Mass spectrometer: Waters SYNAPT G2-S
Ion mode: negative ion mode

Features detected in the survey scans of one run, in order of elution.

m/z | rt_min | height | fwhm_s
283.264 | 13.47 | 1.1e3 | 30
800.542 | 13.47 | 1.0e3 | 7
255.233 | 13.47 | 9.3e2 | 35
830.673 | 13.47 | 9.3e2 | 7
864.562 | 13.47 | 8.9e2 | 8
636.252 | 13.47 | 8.6e2 | 9
797.655 | 13.47 | 8.6e2 | 9
771.637 | 13.47 | 8.2e2 | 9
772.581 | 13.47 | 8.1e2 | 11
540.330 | 13.47 | 7.9e2 | 7
806.490 | 13.47 | 7.8e2 | 5
894.547 | 13.47 | 7.8e2 | 8
612.329 | 13.47 | 7.7e2 | 5
660.256 | 13.47 | 6.9e2 | 7
818.574 | 13.47 | 6.9e2 | 7
632.318 | 13.47 | 6.2e2 | 11
863.653 | 13.47 | 5.8e2 | 5
762.517 | 13.47 | 5.4e2 | 12
637.267 | 13.47 | 5.3e2 | 9
508.340 | 13.47 | 4.8e2 | 5
663.288 | 13.47 | 4.4e2 | 7
831.661 | 13.49 | 2.5e3 | 6
810.525 | 13.49 | 2.0e3 | 11
856.511 | 13.49 | 1.8e3 | 10
857.674 | 13.49 | 1.5e3 | 9
891.694 | 13.49 | 1.4e3 | 7
546.281 | 13.49 | 9.0e2 | 8
832.509 | 13.49 | 8.8e2 | 7
938.534 | 13.49 | 8.4e2 | 7
704.239 | 13.49 | 8.0e2 | 9
896.559 | 13.49 | 7.9e2 | 5
951.524 | 13.49 | 6.6e2 | 8
544.265 | 13.49 | 4.9e2 | 9
815.552 | 13.51 | 2.6e3 | 9
870.544 | 13.51 | 1.9e3 | 9
692.619 | 13.51 | 7.8e2 | 8
192.082 | 13.51 | 7.6e2 | 10
596.293 | 13.51 | 5.9e2 | 8
1021.522 | 13.51 | 5.5e2 | 7
806.499 | 13.51 | 4.2e2 | 8
150.916 | 13.51 | 4.1e2 | 13
533.291 | 13.53 | 2.3e3 | 9
296.617 | 13.53 | 1.6e3 | 11
924.500 | 13.53 | 7.9e2 | 11
467.313 | 13.53 | 6.0e2 | 7
185.074 | 13.53 | 5.4e2 | 9
393.139 | 13.54 | 4.5e2 | 11
946.495 | 13.54 | 4.3e2 | 8
274.885 | 13.61 | 1.9e3 | 17
478.847 | 13.62 | 7.3e2 | 14
342.872 | 13.64 | 1.2e3 | 16
682.809 | 13.64 | 4.6e2 | 17
206.898 | 13.66 | 1.0e3 | 18
157.012 | 13.66 | 5.6e2 | 17
614.823 | 13.66 | 4.7e2 | 13
298.943 | 13.66 | 4.5e2 | 15
366.930 | 13.66 | 4.0e2 | 15
306.919 | 13.67 | 8.6e2 | 18
592.873 | 13.67 | 6.5e2 | 11
546.833 | 13.67 | 5.9e2 | 8
410.860 | 13.69 | 9.3e2 | 18
456.899 | 13.69 | 6.8e2 | 14
510.884 | 13.69 | 5.4e2 | 11
660.860 | 13.69 | 4.2e2 | 16
360.974 | 13.69 | 4.0e2 | 8
514.893 | 13.71 | 1.6e3 | 23
582.880 | 13.71 | 1.6e3 | 15
718.855 | 13.71 | 9.9e2 | 8
932.807 | 13.71 | 8.3e2 | 6
864.821 | 13.71 | 7.6e2 | 8
886.772 | 13.71 | 7.2e2 | 6
1074.778 | 13.71 | 6.7e2 | 5
562.897 | 13.71 | 6.3e2 | 8
922.817 | 13.71 | 6.2e2 | 7
931.796 | 13.71 | 5.6e2 | 6
442.893 | 13.71 | 5.4e2 | 13
854.828 | 13.71 | 4.6e2 | 7
954.758 | 13.71 | 4.4e2 | 9
836.825 | 13.71 | 4.1e2 | 9
604.871 | 13.73 | 4.0e3 | 7
996.820 | 13.73 | 3.5e3 | 5
740.845 | 13.73 | 3.2e3 | 6
808.832 | 13.73 | 3.2e3 | 6
944.806 | 13.73 | 3.0e3 | 5
876.819 | 13.73 | 3.0e3 | 6
1064.807 | 13.73 | 2.8e3 | 5
1012.792 | 13.73 | 2.3e3 | 5
902.825 | 13.73 | 2.1e3 | 6
936.820 | 13.73 | 2.1e3 | 5
970.811 | 13.73 | 2.0e3 | 5
868.831 | 13.73 | 1.8e3 | 5
1132.795 | 13.73 | 1.7e3 | 6
1004.803 | 13.73 | 1.6e3 | 5
826.854 | 13.73 | 1.3e3 | 5
834.838 | 13.73 | 1.2e3 | 5
1148.768 | 13.73 | 1.2e3 | 5
650.867 | 13.73 | 1.1e3 | 7
1046.783 | 13.73 | 1.1e3 | 5
1072.791 | 13.73 | 1.1e3 | 5
978.800 | 13.73 | 1.0e3 | 5
910.813 | 13.73 | 1.0e3 | 7
904.810 | 13.73 | 8.9e2 | 6
972.799 | 13.73 | 8.5e2 | 6
426.923 | 13.73 | 6.7e2 | 9
796.834 | 13.73 | 6.7e2 | 8
728.847 | 13.73 | 6.6e2 | 8
800.843 | 13.73 | 6.5e2 | 5
786.842 | 13.73 | 6.4e2 | 7
896.823 | 13.73 | 6.2e2 | 5
1022.749 | 13.73 | 6.0e2 | 6
1054.768 | 13.73 | 6.0e2 | 5
880.796 | 13.73 | 6.0e2 | 9
374.906 | 13.73 | 5.7e2 | 17
857.835 | 13.73 | 5.6e2 | 4
1152.748 | 13.73 | 5.5e2 | 6
1000.796 | 13.73 | 5.5e2 | 6
986.786 | 13.73 | 5.4e2 | 7
918.802 | 13.73 | 5.3e2 | 6
988.767 | 13.73 | 5.1e2 | 7
948.777 | 13.73 | 5.0e2 | 7
578.867 | 13.73 | 4.9e2 | 13
750.798 | 13.73 | 4.9e2 | 11
990.804 | 13.73 | 4.8e2 | 7
970.742 | 13.73 | 4.7e2 | 7
967.804 | 13.73 | 4.7e2 | 6
954.784 | 13.73 | 4.3e2 | 8
494.910 | 13.73 | 4.3e2 | 14
1098.755 | 13.73 | 4.0e2 | 6
536.883 | 13.75 | 3.4e3 | 7
672.858 | 13.75 | 3.2e3 | 6
468.896 | 13.75 | 2.6e3 | 7
446.905 | 13.75 | 2.0e3 | 24
400.909 | 13.75 | 1.8e3 | 7
960.778 | 13.75 | 1.2e3 | 5
620.844 | 13.75 | 8.8e2 | 6
756.817 | 13.75 | 8.4e2 | 6
824.806 | 13.75 | 8.0e2 | 7
870.811 | 13.75 | 6.8e2 | 6
938.795 | 13.75 | 5.9e2 | 6
1028.766 | 13.75 | 5.9e2 | 5
810.829 | 13.75 | 5.8e2 | 6
552.859 | 13.75 | 5.5e2 | 5
688.834 | 13.75 | 5.3e2 | 7
530.867 | 13.75 | 5.1e2 | 11
524.887 | 13.75 | 5.1e2 | 17
264.935 | 13.75 | 4.5e2 | 6
358.935 | 13.75 | 4.5e2 | 11
646.860 | 13.75 | 4.2e2 | 6
546.837 | 13.75 | 4.2e2 | 8
310.931 | 13.77 | 2.9e3 | 24
332.922 | 13.77 | 1.1e3 | 7
238.932 | 13.77 | 6.6e2 | 19
290.949 | 13.77 | 6.1e2 | 13
592.875 | 13.77 | 5.6e2 | 7
802.817 | 13.77 | 5.2e2 | 8
870.795 | 13.77 | 4.4e2 | 10
378.918 | 13.79 | 3.2e3 | 23
598.851 | 13.79 | 6.0e2 | 10
602.832 | 13.79 | 5.4e2 | 9
534.843 | 13.82 | 4.2e2 | 28
382.895 | 13.84 | 5.1e2 | 14
654.846 | 13.84 | 4.3e2 | 19
154.947 | 13.87 | 4.5e2 | 12
330.880 | 13.89 | 4.4e2 | 13
450.882 | 13.91 | 1.0e3 | 17
586.856 | 13.91 | 5.4e2 | 14
518.870 | 13.94 | 9.2e2 | 14
224.939 | 13.94 | 8.8e2 | 12
398.866 | 13.94 | 4.8e2 | 14
235.909 | 13.94 | 4.2e2 | 11
292.925 | 13.95 | 5.4e2 | 10
352.918 | 13.95 | 4.6e2 | 12
339.867 | 13.95 | 4.2e2 | 10
332.880 | 14.01 | 6.2e2 | 14
400.867 | 14.01 | 5.0e2 | 20
328.904 | 14.02 | 1.4e3 | 10
396.890 | 14.02 | 1.1e3 | 8
226.966 | 14.02 | 6.1e2 | 10
398.889 | 14.02 | 5.7e2 | 5
484.821 | 14.02 | 4.6e2 | 7
178.950 | 14.02 | 4.2e2 | 19
360.876 | 14.02 | 4.0e2 | 12
344.835 | 14.04 | 3.0e3 | 6
276.881 | 14.04 | 2.1e3 | 5
252.861 | 14.04 | 1.9e3 | 5
326.863 | 14.04 | 1.5e3 | 8
540.800 | 14.04 | 1.4e3 | 3
102.934 | 14.04 | 1.4e3 | 5
146.924 | 14.04 | 1.3e3 | 5
206.874 | 14.04 | 1.2e3 | 4
189.931 | 14.04 | 1.2e3 | 6
588.819 | 14.04 | 1.1e3 | 9
314.859 | 14.04 | 1.1e3 | 5
194.925 | 14.04 | 1.0e3 | 5
394.851 | 14.04 | 9.1e2 | 8
542.784 | 14.04 | 8.2e2 | 4
392.869 | 14.04 | 8.2e2 | 8
208.870 | 14.04 | 8.2e2 | 6
260.917 | 14.04 | 7.8e2 | 9
114.989 | 14.04 | 7.6e2 | 8
